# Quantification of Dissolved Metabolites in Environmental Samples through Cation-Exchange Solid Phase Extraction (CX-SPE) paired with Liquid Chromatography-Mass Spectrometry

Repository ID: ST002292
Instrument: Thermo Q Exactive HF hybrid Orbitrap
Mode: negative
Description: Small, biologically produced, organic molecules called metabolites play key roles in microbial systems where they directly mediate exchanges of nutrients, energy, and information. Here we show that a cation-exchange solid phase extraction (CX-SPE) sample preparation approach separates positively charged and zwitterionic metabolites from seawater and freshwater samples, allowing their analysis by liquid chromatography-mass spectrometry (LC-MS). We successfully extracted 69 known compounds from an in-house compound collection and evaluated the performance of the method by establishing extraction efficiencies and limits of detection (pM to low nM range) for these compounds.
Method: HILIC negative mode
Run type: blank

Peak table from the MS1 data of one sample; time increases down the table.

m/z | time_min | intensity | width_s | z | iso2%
74.024 | 1.57 | 1.5e5 | 6 | - | -
202.074 | 1.57 | 1.3e5 | 13 | - | -
104.024 | 1.57 | 1.0e5 | 5 | - | -
89.023 | 1.57 | 1.0e5 | 84 | - | -
199.134 | 1.59 | 2.3e5 | 7 | - | -
148.952 | 1.59 | 2.2e5 | 161 | - | -
116.934 | 1.59 | 2.1e5 | 58 | - | -
91.980 | 1.59 | 2.1e5 | 10 | - | -
109.051 | 1.59 | 1.4e5 | 25 | - | -
179.071 | 1.59 | 9.8e4 | 8 | - | -
238.109 | 1.61 | 2.8e5 | 164 | - | -
63.961 | 1.61 | 2.7e5 | 5 | - | -
191.108 | 1.61 | 2.5e5 | 6 | - | -
146.097 | 1.61 | 2.1e5 | 11 | - | -
229.087 | 1.61 | 1.9e5 | 8 | - | -
211.067 | 1.61 | 1.9e5 | 13 | - | -
64.969 | 1.61 | 1.7e5 | 9 | - | -
110.024 | 1.61 | 1.5e5 | 21 | - | -
215.068 | 1.61 | 1.4e5 | 5 | - | -
267.067 | 1.62 | 2.8e5 | 6 | - | -
283.629 | 1.62 | 2.8e5 | 13 | - | -
87.008 | 1.62 | 2.3e5 | 212 | - | -
137.940 | 1.62 | 2.2e5 | 177 | - | -
196.025 | 1.62 | 2.2e5 | 9 | - | -
381.204 | 1.62 | 1.9e5 | 20 | - | -
159.102 | 1.62 | 1.7e5 | 13 | - | -
215.081 | 1.62 | 1.5e5 | 10 | - | -
314.068 | 1.64 | 2.5e5 | 6 | - | -
138.019 | 1.64 | 2.1e5 | 10 | - | -
226.010 | 1.64 | 1.5e5 | 9 | - | -
284.268 | 1.65 | 3.0e5 | 130 | - | -
311.169 | 1.65 | 2.9e5 | 48 | - | -
225.023 | 1.65 | 2.0e5 | 5 | - | -
168.058 | 1.65 | 1.6e5 | 58 | - | -
355.099 | 1.65 | 1.5e5 | 103 | - | -
243.993 | 1.65 | 1.5e5 | 7 | - | -
339.201 | 1.65 | 1.2e5 | 8 | - | -
172.062 | 1.67 | 2.6e5 | 13 | - | -
144.056 | 1.67 | 2.3e5 | 11 | - | -
80.011 | 1.67 | 2.0e5 | 282 | - | -
239.140 | 1.67 | 1.6e5 | 15 | - | -
84.008 | 1.67 | 1.5e5 | 22 | - | -
122.024 | 1.67 | 1.3e5 | 5 | - | -
173.083 | 1.68 | 3.1e5 | 6 | - | -
162.078 | 1.68 | 2.9e5 | 5 | - | -
175.062 | 1.68 | 2.7e5 | 11 | - | -
162.067 | 1.68 | 2.7e5 | 5 | - | -
149.046 | 1.68 | 2.6e5 | 11 | - | -
179.034 | 1.68 | 2.5e5 | 6 | - | -
134.071 | 1.68 | 2.3e5 | 11 | - | -
250.037 | 1.68 | 2.2e5 | 286 | - | -
119.061 | 1.68 | 1.7e5 | 9 | - | -
107.037 | 1.68 | 1.5e5 | 11 | - | -
160.051 | 1.68 | 1.3e5 | 29 | - | -
183.067 | 1.68 | 1.1e5 | 11 | - | -
110.071 | 1.68 | 1.0e5 | 5 | - | -
158.072 | 1.68 | 9.6e4 | 12 | - | -
61.017 | 1.70 | 2.8e5 | 16 | - | -
227.071 | 1.70 | 2.1e5 | 6 | - | -
184.000 | 1.70 | 1.9e5 | 6 | - | -
163.014 | 1.70 | 1.8e5 | 5 | - | -
197.118 | 1.70 | 1.1e5 | 8 | - | -
61.027 | 1.70 | 1.1e5 | 17 | - | -
214.145 | 1.71 | 2.4e5 | 6 | - | -
188.093 | 1.71 | 1.2e5 | 10 | - | -
191.094 | 1.71 | 1.1e5 | 10 | - | -
189.055 | 1.71 | 1.1e5 | 5 | - | -
231.992 | 1.73 | 2.0e5 | 6 | - | -
108.039 | 1.73 | 1.0e5 | 14 | - | -
167.107 | 1.73 | 8.3e4 | 9 | - | -
128.034 | 1.73 | 8.1e4 | 21 | - | -
189.113 | 1.73 | 6.5e4 | 5 | - | -
155.107 | 1.74 | 2.2e5 | 14 | - | -
168.103 | 1.74 | 2.2e5 | 6 | - | -
205.087 | 1.74 | 2.1e5 | 13 | - | -
201.149 | 1.74 | 1.2e5 | 6 | - | -
100.960 | 1.74 | 5.8e4 | 13 | - | -
165.019 | 1.76 | 2.2e5 | 6 | - | -
201.113 | 1.76 | 1.7e5 | 17 | - | -
207.066 | 1.76 | 1.2e5 | 4 | - | -
169.052 | 1.76 | 7.7e4 | 7 | - | -
312.012 | 1.76 | 6.8e4 | 8 | - | -
260.130 | 1.76 | 6.4e4 | 11 | - | -
139.076 | 1.76 | 6.2e4 | 10 | - | -
147.019 | 1.76 | 5.3e4 | 13 | - | -
69.008 | 1.77 | 3.0e5 | 5 | - | -
116.024 | 1.77 | 2.9e5 | 7 | - | -
97.040 | 1.77 | 2.8e5 | 8 | - | -
76.987 | 1.77 | 2.5e5 | 4 | - | -
99.019 | 1.77 | 2.5e5 | 6 | - | -
112.998 | 1.77 | 2.5e5 | 7 | - | -
104.024 | 1.77 | 1.9e5 | 5 | - | -
161.046 | 1.77 | 1.8e5 | 7 | - | -
79.029 | 1.77 | 1.8e5 | 3 | - | -
151.039 | 1.77 | 1.6e5 | 6 | - | -
94.040 | 1.77 | 1.6e5 | 4 | - | -
174.078 | 1.77 | 1.6e5 | 11 | - | -
217.017 | 1.77 | 1.6e5 | 6 | - | -
201.982 | 1.77 | 1.5e5 | 6 | - | -
84.019 | 1.77 | 1.4e5 | 7 | - | -
94.029 | 1.77 | 1.4e5 | 10 | - | -
146.035 | 1.77 | 1.4e5 | 10 | - | -
125.035 | 1.77 | 1.3e5 | 14 | - | -
165.078 | 1.77 | 1.2e5 | 11 | - | -
140.046 | 1.77 | 1.2e5 | 8 | - | -
239.106 | 1.77 | 1.1e5 | 7 | - | -
151.062 | 1.77 | 1.0e5 | 9 | - | -
149.107 | 1.77 | 9.8e4 | 8 | - | -
120.019 | 1.77 | 9.5e4 | 28 | - | -
164.082 | 1.77 | 9.3e4 | 11 | - | -
84.044 | 1.77 | 8.8e4 | 8 | - | -
146.046 | 1.77 | 8.7e4 | 10 | - | -
204.089 | 1.77 | 8.6e4 | 15 | - | -
197.082 | 1.77 | 7.9e4 | 10 | - | -
135.030 | 1.77 | 7.7e4 | 9 | - | -
222.078 | 1.77 | 7.6e4 | 6 | - | -
237.089 | 1.77 | 7.2e4 | 4 | - | -
146.055 | 1.77 | 6.8e4 | 6 | - | -
241.085 | 1.77 | 5.2e4 | 10 | - | -
200.057 | 1.77 | 4.9e4 | 6 | - | -
225.023 | 1.79 | 1.9e5 | 7 | - | -
207.103 | 1.79 | 7.4e4 | 6 | - | -
127.014 | 1.79 | 6.3e4 | 5 | - | -
259.119 | 1.79 | 5.9e4 | 8 | - | -
147.081 | 1.79 | 5.6e4 | 6 | - | -
187.040 | 1.79 | 5.2e4 | 9 | - | -
195.102 | 1.79 | 5.0e4 | 9 | - | -
164.035 | 1.79 | 4.9e4 | 12 | - | -
158.047 | 1.80 | 1.2e5 | 6 | - | -
142.040 | 1.80 | 1.2e5 | 7 | - | -
122.071 | 1.80 | 7.7e4 | 7 | - | -
229.063 | 1.80 | 7.2e4 | 75 | - | -
188.057 | 1.80 | 6.2e4 | 8 | - | -
227.105 | 1.80 | 6.1e4 | 6 | - | -
167.997 | 1.80 | 6.0e4 | 6 | - | -
182.991 | 1.82 | 1.5e5 | 5 | - | -
199.097 | 1.82 | 1.3e5 | 14 | - | -
239.035 | 1.82 | 1.1e5 | 8 | - | -
229.976 | 1.82 | 9.4e4 | 18 | - | -
160.911 | 1.82 | 8.5e4 | 6 | - | -
177.055 | 1.82 | 8.5e4 | 18 | - | -
145.123 | 1.82 | 8.3e4 | 7 | - | -
191.035 | 1.82 | 6.3e4 | 6 | - | -
213.016 | 1.82 | 4.5e4 | 6 | - | -
379.138 | 1.82 | 4.5e4 | 9 | - | -
126.904 | 1.82 | 4.4e4 | 13 | - | -
185.027 | 1.83 | 2.6e5 | 6 | - | -
196.061 | 1.83 | 1.6e5 | 7 | - | -
170.028 | 1.83 | 1.4e5 | 11 | - | -
180.030 | 1.83 | 1.2e5 | 10 | - | -
148.040 | 1.83 | 9.1e4 | 5 | - | -
158.911 | 1.83 | 6.1e4 | 8 | - | -
172.024 | 1.83 | 5.8e4 | 6 | - | -
161.060 | 1.83 | 5.6e4 | 15 | - | -
208.043 | 1.83 | 5.5e4 | 9 | - | -
328.156 | 1.83 | 5.2e4 | 11 | - | -
190.050 | 1.83 | 4.0e4 | 5 | - | -
61.002 | 1.85 | 2.6e5 | 5 | - | -
227.002 | 1.85 | 2.4e5 | 10 | - | -
200.129 | 1.85 | 1.4e5 | 7 | - | -
121.065 | 1.85 | 5.0e4 | 9 | - | -
232.968 | 1.85 | 4.5e4 | 5 | - | -
225.077 | 1.85 | 4.2e4 | 9 | - | -
210.113 | 1.85 | 3.9e4 | 10 | - | -
152.035 | 1.87 | 2.8e5 | 8 | - | -
165.030 | 1.87 | 1.0e5 | 8 | - | -
271.098 | 1.87 | 8.6e4 | 10 | - | -
151.076 | 1.87 | 5.4e4 | 8 | - | -
233.155 | 1.87 | 5.2e4 | 4 | - | -
185.064 | 1.88 | 1.8e5 | 6 | - | -
182.118 | 1.88 | 4.9e4 | 6 | - | -
109.941 | 1.88 | 3.9e4 | 6 | - | -
191.071 | 1.90 | 1.7e5 | 10 | - | -
68.995 | 1.90 | 1.7e5 | 6 | - | -
107.049 | 1.90 | 7.7e4 | 12 | - | -
162.959 | 1.90 | 4.6e4 | 9 | - | -
183.012 | 1.91 | 2.9e5 | 7 | - | -
187.133 | 1.91 | 2.5e5 | 8 | - | -
228.161 | 1.91 | 1.5e5 | 6 | - | -
197.986 | 1.91 | 1.1e5 | 8 | - | -
285.208 | 1.91 | 9.0e4 | 12 | - | -
289.044 | 1.91 | 7.7e4 | 6 | - | -
238.128 | 1.91 | 7.1e4 | 11 | - | -
179.071 | 1.91 | 6.9e4 | 14 | - | -
136.991 | 1.91 | 6.5e4 | 14 | - | -
172.105 | 1.91 | 6.4e4 | 13 | - | -
300.171 | 1.91 | 5.0e4 | 6 | - | -
281.249 | 1.91 | 4.8e4 | 7 | - | -
190.014 | 1.91 | 4.0e4 | 4 | - | -
142.099 | 1.93 | 2.4e5 | 10 | - | -
200.986 | 1.93 | 2.0e5 | 9 | - | -
211.007 | 1.93 | 8.6e4 | 13 | - | -
143.009 | 1.93 | 7.4e4 | 4 | - | -
269.082 | 1.93 | 5.5e4 | 9 | - | -
142.601 | 1.93 | 5.5e4 | 5 | - | -
169.834 | 1.93 | 5.3e4 | 10 | - | -
230.997 | 1.93 | 5.3e4 | 4 | - | -
155.071 | 1.94 | 1.5e5 | 9 | - | -
141.091 | 1.94 | 1.4e5 | 13 | - | -
167.118 | 1.94 | 1.1e5 | 7 | - | -
176.986 | 1.94 | 1.0e5 | 4 | - | -
164.071 | 1.94 | 5.6e4 | 14 | - | -
88.003 | 1.94 | 4.3e4 | 10 | - | -
372.973 | 1.96 | 1.4e5 | 7 | - | -
196.065 | 1.96 | 6.7e4 | 13 | - | -
95.060 | 1.96 | 5.5e4 | 13 | - | -
193.050 | 1.97 | 2.8e5 | 6 | - | -
146.024 | 1.97 | 1.9e5 | 10 | - | -
92.026 | 1.97 | 6.8e4 | 6 | - | -
205.073 | 1.97 | 4.2e4 | 13 | - | -
149.076 | 1.99 | 3.1e5 | 7 | - | -
237.077 | 1.99 | 2.4e5 | 7 | - | -
198.280 | 1.99 | 2.3e5 | 5 | - | -
199.737 | 1.99 | 2.1e5 | 5 | - | -
306.086 | 1.99 | 2.0e5 | 6 | - | -
715.142 | 1.99 | 1.7e5 | 4 | - | -
227.192 | 1.99 | 1.3e5 | 7 | - | -
61.027 | 1.99 | 9.3e4 | 28 | - | -
282.990 | 1.99 | 8.6e4 | 6 | - | -
61.005 | 1.99 | 8.4e4 | 19 | - | -
167.836 | 1.99 | 7.3e4 | 20 | - | -
91.039 | 1.99 | 7.1e4 | 15 | - | -
149.024 | 1.99 | 7.1e4 | 5 | - | -
61.018 | 1.99 | 7.0e4 | 9 | - | -
234.077 | 1.99 | 6.2e4 | 22 | - | -
148.070 | 2.00 | 1.9e5 | 9 | - | -
421.004 | 2.00 | 1.8e5 | 6 | - | -
306.075 | 2.00 | 1.3e5 | 6 | - | -
399.022 | 2.00 | 1.2e5 | 4 | - | -
189.113 | 2.00 | 8.7e4 | 6 | - | -
388.051 | 2.00 | 8.4e4 | 6 | - | -
265.148 | 2.00 | 7.1e4 | 20 | - | -
421.170 | 2.00 | 5.4e4 | 14 | - | -
326.188 | 2.00 | 4.6e4 | 20 | - | -
168.030 | 2.02 | 2.3e5 | 6 | - | -
129.055 | 2.02 | 2.1e5 | 8 | - | -
249.970 | 2.02 | 1.3e5 | 33 | - | -
260.982 | 2.02 | 1.2e5 | 8 | - | -
206.163 | 2.02 | 1.1e5 | 20 | - | -
193.087 | 2.02 | 7.3e4 | 7 | - | -
100.003 | 2.02 | 4.5e4 | 22 | - | -
61.002 | 2.04 | 2.7e5 | 6 | - | -
247.003 | 2.04 | 1.2e5 | 12 | - | -
108.021 | 2.04 | 1.1e5 | 4 | - | -
150.049 | 2.04 | 9.6e4 | 7 | - | -
339.905 | 2.04 | 7.6e4 | 28 | - | -
193.017 | 2.05 | 2.1e5 | 5 | - | -
196.064 | 2.05 | 8.9e4 | 8 | - | -
171.012 | 2.07 | 1.9e5 | 7 | - | -
172.991 | 2.07 | 1.3e5 | 6 | - | -
181.025 | 2.07 | 1.0e5 | 7 | - | -
160.076 | 2.07 | 7.3e4 | 10 | - | -
88.039 | 2.07 | 4.3e4 | 12 | - | -
122.035 | 2.08 | 2.7e5 | 5 | - | -
90.009 | 2.08 | 2.3e5 | 5 | - | -
144.056 | 2.08 | 2.3e5 | 5 | - | -
162.078 | 2.08 | 2.0e5 | 5 | - | -
198.078 | 2.08 | 1.9e5 | 5 | - | -
116.024 | 2.08 | 1.7e5 | 5 | - | -
119.060 | 2.08 | 1.5e5 | 6 | - | -
174.078 | 2.08 | 1.5e5 | 8 | - | -
304.065 | 2.08 | 1.2e5 | 8 | - | -
229.018 | 2.08 | 1.1e5 | 6 | - | -
158.046 | 2.08 | 1.1e5 | 9 | - | -
204.066 | 2.08 | 1.0e5 | 6 | - | -
239.105 | 2.08 | 1.0e5 | 5 | - | -
158.072 | 2.08 | 9.7e4 | 15 | - | -
115.029 | 2.08 | 9.3e4 | 5 | - | -
142.040 | 2.08 | 8.2e4 | 6 | - | -
146.046 | 2.08 | 7.8e4 | 9 | - | -
147.031 | 2.08 | 5.9e4 | 8 | - | -
149.083 | 2.08 | 5.8e4 | 10 | - | -
146.054 | 2.08 | 5.8e4 | 9 | - | -
185.154 | 2.08 | 5.0e4 | 27 | - | -
131.070 | 2.10 | 2.2e5 | 7 | - | -
214.145 | 2.10 | 1.8e5 | 6 | - | -
89.013 | 2.10 | 1.8e5 | 5 | - | -
169.066 | 2.10 | 1.4e5 | 5 | - | -
242.050 | 2.10 | 9.6e4 | 16 | - | -
152.022 | 2.10 | 7.3e4 | 5 | - | -
150.001 | 2.10 | 5.9e4 | 7 | - | -
165.963 | 2.10 | 5.4e4 | 5 | - | -
125.076 | 2.10 | 4.7e4 | 5 | - | -
133.065 | 2.11 | 1.2e5 | 17 | - | -
164.035 | 2.11 | 8.9e4 | 10 | - | -
227.186 | 2.11 | 8.0e4 | 16 | - | -
227.002 | 2.11 | 6.5e4 | 6 | - | -
107.049 | 2.11 | 6.4e4 | 10 | - | -
182.020 | 2.11 | 6.1e4 | 7 | - | -
176.082 | 2.11 | 5.8e4 | 12 | - | -
358.957 | 2.11 | 5.7e4 | 5 | - | -
79.029 | 2.11 | 5.5e4 | 5 | - | -
198.113 | 2.11 | 4.6e4 | 5 | - | -
140.046 | 2.11 | 4.3e4 | 7 | - | -
185.990 | 2.13 | 2.7e5 | 6 | - | -
396.080 | 2.13 | 1.0e5 | 5 | - | -
61.027 | 2.13 | 7.6e4 | 17 | - | -
139.014 | 2.13 | 6.9e4 | 7 | - | -
336.402 | 2.13 | 6.4e4 | 4 | - | -
269.970 | 2.13 | 6.3e4 | 7 | - | -
98.955 | 2.13 | 4.4e4 | 9 | - | -
233.155 | 2.13 | 4.1e4 | 11 | - | -
271.192 | 2.14 | 1.7e5 | 7 | - | -
197.986 | 2.14 | 1.3e5 | 6 | - | -
167.053 | 2.14 | 1.3e5 | 22 | - | -
137.060 | 2.14 | 6.4e4 | 7 | - | -
196.991 | 2.14 | 6.0e4 | 7 | - | -
155.960 | 2.14 | 4.3e4 | 9 | - | -
138.954 | 2.14 | 4.3e4 | 8 | - | -
147.044 | 2.14 | 4.0e4 | 13 | - | -
151.039 | 2.16 | 1.9e5 | 11 | - | -
127.076 | 2.16 | 1.4e5 | 12 | - | -
215.082 | 2.16 | 5.5e4 | 11 | - | -
136.016 | 2.16 | 5.3e4 | 6 | - | -
275.093 | 2.16 | 4.1e4 | 7 | - | -
79.956 | 2.17 | 2.8e5 | 17 | - | -
167.997 | 2.17 | 1.6e5 | 6 | - | -
211.007 | 2.17 | 1.4e5 | 5 | - | -
120.045 | 2.17 | 8.8e4 | 10 | - | -
212.133 | 2.17 | 8.6e4 | 39 | - | -
199.073 | 2.17 | 6.1e4 | 9 | - | -
176.057 | 2.17 | 4.3e4 | 8 | - | -
169.086 | 2.19 | 2.8e5 | 6 | - | -
93.008 | 2.19 | 2.7e5 | 6 | - | -
65.997 | 2.19 | 2.5e5 | 4 | - | -
108.056 | 2.19 | 2.3e5 | 5 | - | -
138.066 | 2.19 | 2.3e5 | 4 | - | -
69.008 | 2.19 | 1.9e5 | 4 | - | -
108.019 | 2.19 | 1.9e5 | 6 | - | -
149.046 | 2.19 | 1.9e5 | 4 | - | -
221.045 | 2.19 | 1.7e5 | 5 | - | -
123.067 | 2.19 | 1.5e5 | 5 | - | -
201.077 | 2.19 | 1.2e5 | 21 | - | -
100.960 | 2.19 | 8.9e4 | 10 | - | -
218.050 | 2.19 | 8.6e4 | 11 | - | -
155.977 | 2.19 | 8.6e4 | 8 | - | -
164.046 | 2.19 | 8.1e4 | 12 | - | -
112.039 | 2.19 | 7.6e4 | 30 | - | -
148.062 | 2.19 | 7.6e4 | 7 | - | -
167.034 | 2.19 | 6.6e4 | 8 | - | -
84.044 | 2.19 | 6.3e4 | 11 | - | -
201.089 | 2.19 | 5.5e4 | 5 | - | -
239.113 | 2.19 | 4.9e4 | 48 | - | -
159.044 | 2.21 | 2.7e5 | 6 | - | -
174.970 | 2.21 | 1.4e5 | 6 | - | -
151.092 | 2.21 | 9.1e4 | 7 | - | -
247.081 | 2.21 | 8.5e4 | 8 | - | -
134.864 | 2.21 | 6.6e4 | 10 | - | -
385.094 | 2.21 | 5.9e4 | 6 | - | -
126.030 | 2.21 | 5.7e4 | 6 | - | -
115.998 | 2.21 | 4.9e4 | 7 | - | -
144.045 | 2.21 | 3.9e4 | 7 | - | -
192.043 | 2.22 | 1.8e5 | 5 | - | -
149.024 | 2.22 | 1.8e5 | 8 | - | -
93.000 | 2.22 | 1.2e5 | 4 | - | -
225.161 | 2.22 | 9.0e4 | 6 | - | -
116.071 | 2.22 | 4.2e4 | 5 | - | -
92.021 | 2.24 | 2.2e5 | 5 | - | -
185.082 | 2.24 | 2.0e5 | 13 | - | -
166.081 | 2.24 | 1.7e5 | 4 | - | -
139.092 | 2.24 | 1.7e5 | 4 | - | -
106.980 | 2.24 | 1.7e5 | 8 | - | -
93.018 | 2.24 | 1.5e5 | 7 | - | -
136.040 | 2.24 | 1.4e5 | 8 | - | -
201.113 | 2.24 | 1.3e5 | 7 | - | -
119.049 | 2.24 | 1.1e5 | 4 | - | -
242.013 | 2.24 | 1.0e5 | 6 | - | -
193.087 | 2.24 | 7.3e4 | 6 | - | -
243.067 | 2.24 | 6.0e4 | 4 | - | -
109.028 | 2.24 | 5.0e4 | 5 | - | -
229.050 | 2.24 | 5.0e4 | 5 | - | -
241.145 | 2.25 | 3.1e5 | 4 | - | -
235.025 | 2.25 | 2.9e5 | 4 | - | -
226.108 | 2.25 | 2.9e5 | 5 | - | -
168.030 | 2.25 | 2.8e5 | 5 | - | -
164.071 | 2.25 | 2.4e5 | 5 | - | -
206.082 | 2.25 | 2.3e5 | 4 | - | -
147.057 | 2.25 | 2.1e5 | 5 | - | -
131.071 | 2.25 | 2.0e5 | 4 | - | -
150.055 | 2.25 | 2.0e5 | 4 | - | -
185.045 | 2.25 | 2.0e5 | 7 | - | -
172.040 | 2.25 | 1.7e5 | 5 | - | -
161.082 | 2.25 | 1.7e5 | 5 | - | -
178.050 | 2.25 | 1.6e5 | 4 | - | -
220.062 | 2.25 | 1.5e5 | 8 | - | -
158.082 | 2.25 | 1.5e5 | 3 | - | -
113.060 | 2.25 | 1.5e5 | 8 | - | -
113.023 | 2.25 | 1.5e5 | 5 | - | -
141.055 | 2.25 | 1.5e5 | 5 | - | -
83.049 | 2.25 | 1.4e5 | 4 | - | -
181.025 | 2.25 | 1.4e5 | 5 | - | -
203.093 | 2.25 | 1.3e5 | 7 | - | -
204.017 | 2.25 | 1.3e5 | 6 | - | -
233.103 | 2.25 | 1.2e5 | 5 | - | -
97.065 | 2.25 | 1.1e5 | 5 | - | -
125.060 | 2.25 | 1.1e5 | 6 | - | -
113.035 | 2.25 | 1.1e5 | 21 | - | -
126.055 | 2.25 | 1.0e5 | 5 | - | -
198.035 | 2.25 | 1.0e5 | 6 | - | -
220.098 | 2.25 | 9.9e4 | 5 | - | -
